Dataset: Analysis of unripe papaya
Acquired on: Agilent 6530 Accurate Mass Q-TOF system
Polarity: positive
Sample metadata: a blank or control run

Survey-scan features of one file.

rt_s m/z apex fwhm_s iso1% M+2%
920 130.967 2.1e3 16 - -
920 172.972 1.4e3 5 - -
921 182.981 2.3e3 14 - -
921 159.967 1.2e3 9 - -
921 200.001 1.2e3 7 - -
921 77.502 1.2e3 17 - -
923 109.944 1.8e3 12 - -
924 154.971 1.4e3 5 - -
924 186.959 1.8e3 10 - -
925 112.958 1.6e3 26 - -
925 142.965 1.4e3 8 - -
925 959.964 1.3e3 12 - -
927 172.975 1.7e3 9 - -
927 175.016 1.4e3 14 - -
928 77.502 1.3e3 32 - -
930 116.976 1.6e3 27 - -
930 103.956 1.3e3 31 - -
931 154.966 1.2e3 5 - -
932 186.958 1.4e3 2 - -
933 199.999 1.5e3 44 - -
934 182.977 1.6e3 1 - -
934 59.050 1.5e3 15 - -
935 154.967 1.2e3 14 - -
937 182.977 1.9e3 5 - -
938 137.964 1.2e3 13 - -
938 121.139 1.8e3 22 - -
939 157.965 2.4e3 5 - -
940 186.961 1.3e3 2 - -
940 109.944 1.6e3 7 - -
940 959.964 1.2e3 9 - -
941 172.975 1.8e3 7 - -
942 124.962 1.6e3 30 - -
943 182.982 2.2e3 4 - -
944 172.974 1.6e3 3 - -
944 112.958 1.3e3 14 - -
944 70.958 1.3e3 23 - -
944 109.942 1.4e3 1 - -
945 157.966 2.0e3 13 - -
945 142.962 1.3e3 12 - -
945 130.966 2.0e3 18 - -
947 175.016 1.3e3 6 - -
947 144.981 1.2e3 32 - -
948 131.931 1.4e3 26 - -
948 172.975 1.7e3 11 - -
948 175.017 1.2e3 27 - -
949 143.035 1.4e3 5 - -
949 109.945 1.2e3 6 - -
951 186.959 1.7e3 4 - -
951 150.045 1.3e3 20 - -
951 182.978 2.0e3 9 - -
955 344.228 1.8e3 7 - -
956 130.967 1.9e3 29 - -
956 172.973 1.4e3 5 - -
956 186.958 1.5e3 16 - -
958 157.966 1.9e3 2 - -
958 112.958 1.3e3 6 - -
959 182.980 2.1e3 9 - -
960 344.229 1.4e3 7 - -
961 126.966 1.6e3 9 - -
961 159.967 1.3e3 8 - -
961 121.138 2.0e3 22 - -
961 157.965 2.0e3 14 - -
961 694.143 1.3e3 9 - -
962 154.966 1.4e3 13 - -
963 182.975 1.9e3 3 - -
963 77.502 1.3e3 12 - -
966 150.046 1.3e3 27 - -
967 111.984 2.4e3 15 - -
967 116.976 1.7e3 2 - -
968 98.966 1.6e3 7 - -
970 139.967 1.3e3 2 - -
970 124.962 1.3e3 12 - -
971 172.975 1.9e3 11 - -
971 182.980 2.2e3 11 - -
972 186.958 1.4e3 14 - -
973 99.926 1.5e3 6 - -
974 154.967 1.2e3 5 - -
974 199.998 1.2e3 3 - -
975 131.930 1.4e3 16 - -
975 157.966 1.5e3 1 - -
976 193.145 1.5e3 9 - -
976 77.502 1.3e3 13 - -
976 105.953 1.2e3 5 - -
979 182.982 1.9e3 2 - -
980 112.957 1.3e3 9 - -
980 157.966 2.1e3 7 - -
980 200.002 1.4e3 5 - -
982 150.044 1.4e3 4 - -
983 182.979 1.9e3 5 - -
983 199.998 1.2e3 7 - -
984 124.963 1.6e3 21 - -
984 126.967 1.3e3 9 - -
985 112.958 1.4e3 6 - -
985 199.999 1.2e3 2 - -
987 182.981 2.0e3 4 - -
988 130.158 1.2e3 12 - -
988 116.976 1.6e3 26 - -
989 150.047 1.3e3 3 - -
989 98.966 1.3e3 6 - -
989 128.953 2.1e3 2 - -
990 172.974 1.7e3 16 - -
990 182.980 2.0e3 12 - -
991 182.976 1.8e3 4 - -
991 131.930 1.6e3 22 - -
992 186.956 1.2e3 4 - -
992 142.963 1.2e3 6 - -
993 157.966 1.8e3 24 - -
993 175.017 1.4e3 11 - -
994 172.972 1.5e3 4 - -
994 172.975 1.5e3 12 - -
995 99.926 1.4e3 11 - -
995 117.091 1.3e3 29 - -
996 130.966 1.6e3 24 - -
996 142.962 1.3e3 13 - -
997 112.957 1.3e3 8 - -
997 186.961 1.3e3 5 - -
999 126.966 1.3e3 4 - -
1000 186.957 1.7e3 4 - -
1002 99.925 1.5e3 3 - -
1003 114.983 1.3e3 2 - -
1004 112.955 1.2e3 5 - -
1004 112.957 1.4e3 5 - -
1005 182.977 1.8e3 3 - -
1006 144.981 1.4e3 59 - -
1006 150.045 1.5e3 19 - -
1006 186.958 1.4e3 4 - -
1007 59.050 1.9e3 35 - -
1007 117.935 1.3e3 26 - -
1008 182.977 1.9e3 3 - -
1008 432.279 2.5e3 5 - -
1010 109.945 1.6e3 60 - -
1011 186.961 1.3e3 5 - -
1012 186.956 1.3e3 2 - -
1012 130.966 1.7e3 11 - -
1012 133.012 1.3e3 1 - -
1014 154.972 1.3e3 2 - -
1014 408.307 1.2e3 3 - -
1015 98.963 1.2e3 6 - -
1016 182.980 2.1e3 11 - -
1016 112.957 1.4e3 5 - -
1020 99.926 1.3e3 17 - -
1020 186.960 1.3e3 3 - -
1020 142.963 1.2e3 6 - -
1021 69.070 1.8e3 3 - -
1021 137.965 1.4e3 6 - -
1022 172.974 1.4e3 8 - -
1022 109.944 1.7e3 42 - -
1023 77.502 1.4e3 25 - -
1024 200.000 1.3e3 11 - -
1025 182.977 1.7e3 4 - -
1026 70.958 1.2e3 73 - -
1026 117.935 1.3e3 40 - -
1027 182.980 1.7e3 4 - -
1028 87.925 1.9e3 33 - -
1028 186.957 1.3e3 2 - -
1028 476.304 2.2e3 4 - -
1028 172.973 1.3e3 4 - -
1029 131.930 1.5e3 20 - -
1030 112.958 1.2e3 7 - -
1030 126.966 1.2e3 34 - -
1031 172.975 1.9e3 2 - -
1032 172.971 1.6e3 2 - -
1032 142.962 1.3e3 6 - -
1033 144.982 1.4e3 6 - -
1033 88.932 1.4e3 19 - -
1034 99.927 1.4e3 25 - -
1034 151.040 1.4e3 5 - -
1034 112.957 1.3e3 5 - -
1035 150.045 2.4e3 9 - -
1035 172.973 1.3e3 3 - -
1036 172.977 1.3e3 3 - -
1036 154.969 1.3e3 8 - -
1037 98.965 1.3e3 5 - -
1039 283.262 1.2e3 3 - -
1040 116.976 1.6e3 25 - -
1040 142.962 1.3e3 17 - -
1041 121.138 1.8e3 16 - -
1045 694.142 1.2e3 22 - -
1046 520.332 1.7e3 5 - -
1048 157.966 1.6e3 10 - -
1050 182.979 1.9e3 6 - -
1051 139.965 1.5e3 3 - -
1053 130.967 1.4e3 14 - -
1053 112.957 1.3e3 8 - -
1055 144.982 1.5e3 42 - -
1057 186.962 1.3e3 3 - -
1057 151.042 1.3e3 10 - -
1058 133.013 1.2e3 9 - -
1058 207.087 1.2e3 7 - -
1058 131.930 1.4e3 19 - -
1058 182.979 2.3e3 15 - -
1059 99.927 1.5e3 12 - -
1059 98.964 1.2e3 12 - -
1062 172.970 1.2e3 4 - -
1062 186.960 1.3e3 2 - -
1062 109.944 1.4e3 9 - -
1063 142.963 1.3e3 29 - -
1064 109.945 1.5e3 4 - -
1065 130.969 1.2e3 3 - -
1065 103.956 2.0e3 31 - -
